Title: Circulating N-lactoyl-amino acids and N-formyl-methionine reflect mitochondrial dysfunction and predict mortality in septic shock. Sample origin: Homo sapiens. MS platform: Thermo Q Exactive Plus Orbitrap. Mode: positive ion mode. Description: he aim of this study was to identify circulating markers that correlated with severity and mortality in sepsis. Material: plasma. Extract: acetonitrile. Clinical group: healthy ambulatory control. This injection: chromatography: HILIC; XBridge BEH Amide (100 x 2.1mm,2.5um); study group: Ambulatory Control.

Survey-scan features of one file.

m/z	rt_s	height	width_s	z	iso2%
760.640	109	8.7e4	14	-	-
898.784	109	8.3e4	20	1	-
377.171	109	7.5e4	7	-	-
286.127	109	6.7e4	11	-	-
399.330	109	6.5e4	5	-	-
199.144	110	3.6e5	7	-	-
144.102	110	3.4e5	8	-	-
319.118	110	2.3e5	11	-	-
422.327	110	2.1e5	5	-	-
125.071	110	1.4e5	27	-	-
396.311	110	1.3e5	10	-	-
350.163	110	1.1e5	12	-	-
386.327	110	9.5e4	6	-	-
139.123	110	5.5e4	30	-	-
395.299	110	5.2e4	6	-	-
372.311	111	2.6e5	10	1	-
86.060	111	1.7e5	13	-	-
540.365	111	1.6e5	8	-	-
142.086	111	8.7e4	18	-	-
85.028	111	6.5e4	14	-	-
384.311	111	6.5e4	8	-	-
585.261	111	5.8e4	19	-	-
115.050	111	5.7e4	11	-	-
723.540	111	4.8e4	12	-	-
102.091	113	3.8e5	7	-	-
192.159	113	3.1e5	16	-	-
208.133	113	1.8e5	20	-	-
146.980	113	1.3e5	17	-	-
337.142	113	9.3e4	42	-	-
149.071	113	6.4e4	30	-	-
100.069	113	4.7e4	10	-	-
382.295	113	4.6e4	6	-	-
241.143	113	4.2e4	6	-	-
370.295	114	1.0e6	11	1	-
481.348	114	2.8e5	25	-	-
392.278	114	2.0e5	10	-	-
174.074	114	6.8e4	11	-	-
330.246	114	6.7e4	10	-	-
141.066	114	6.6e4	10	-	-
367.267	114	6.4e4	28	-	-
213.098	114	6.0e4	16	-	-
447.310	114	5.9e4	16	-	-
209.117	114	5.5e4	6	-	-
389.268	114	4.4e4	16	-	-
877.802	114	4.2e4	14	-	-
98.071	114	3.0e4	11	-	-
178.090	115	4.8e5	12	-	-
219.096	115	1.4e5	14	-	-
582.296	115	1.1e5	12	1	-
494.361	115	6.8e4	19	-	-
507.364	115	6.6e4	24	-	-
590.321	115	5.3e4	12	-	-
138.091	115	5.1e4	10	-	-
170.071	115	4.6e4	13	-	-
122.059	115	4.2e4	24	-	-
118.086	116	8.4e5	11	-	-
146.081	116	2.2e5	11	-	-
174.079	116	9.9e4	18	-	-
875.788	116	8.8e4	28	1	-
289.249	116	5.4e4	14	-	-
369.351	116	5.2e4	14	-	-
176.139	116	4.8e4	14	-	-
561.315	116	4.7e4	13	-	-
80.049	117	5.3e5	10	-	-
173.071	117	4.4e5	25	-	-
566.321	117	3.9e5	18	1	-
239.149	117	2.5e5	13	-	-
144.982	117	2.2e5	17	-	-
158.060	117	1.5e5	46	-	-
900.799	117	9.8e4	29	1	-
188.176	117	7.8e4	16	-	-
128.071	117	7.8e4	34	-	-
124.052	117	6.8e4	8	-	-
184.170	117	6.0e4	8	-	-
604.407	117	5.0e4	7	-	-
553.405	117	3.6e4	10	-	-
195.123	119	4.8e5	11	-	-
562.327	119	2.1e5	13	1	-
583.427	119	1.3e5	13	-	-
344.228	119	6.9e4	10	-	-
227.175	119	6.8e4	10	-	-
283.175	119	5.1e4	12	-	-
212.149	119	4.9e4	7	-	-
602.393	120	1.9e5	18	-	-
256.175	120	1.4e5	13	-	-
313.154	120	6.2e4	23	-	-
161.018	120	5.8e4	12	-	-
89.071	120	3.9e4	16	-	-
119.090	121	7.7e4	19	-	-
165.066	121	7.1e4	16	-	-
127.095	121	6.3e4	13	-	-
501.259	121	5.0e4	13	-	-
207.110	122	3.1e5	14	-	-
230.186	122	1.3e5	13	-	-
186.126	122	1.2e5	13	-	-
352.165	122	8.5e4	35	-	-
902.813	122	6.5e4	24	-	-
169.035	122	5.0e4	8	-	-
487.279	122	5.0e4	10	-	-
118.065	122	4.2e4	7	-	-
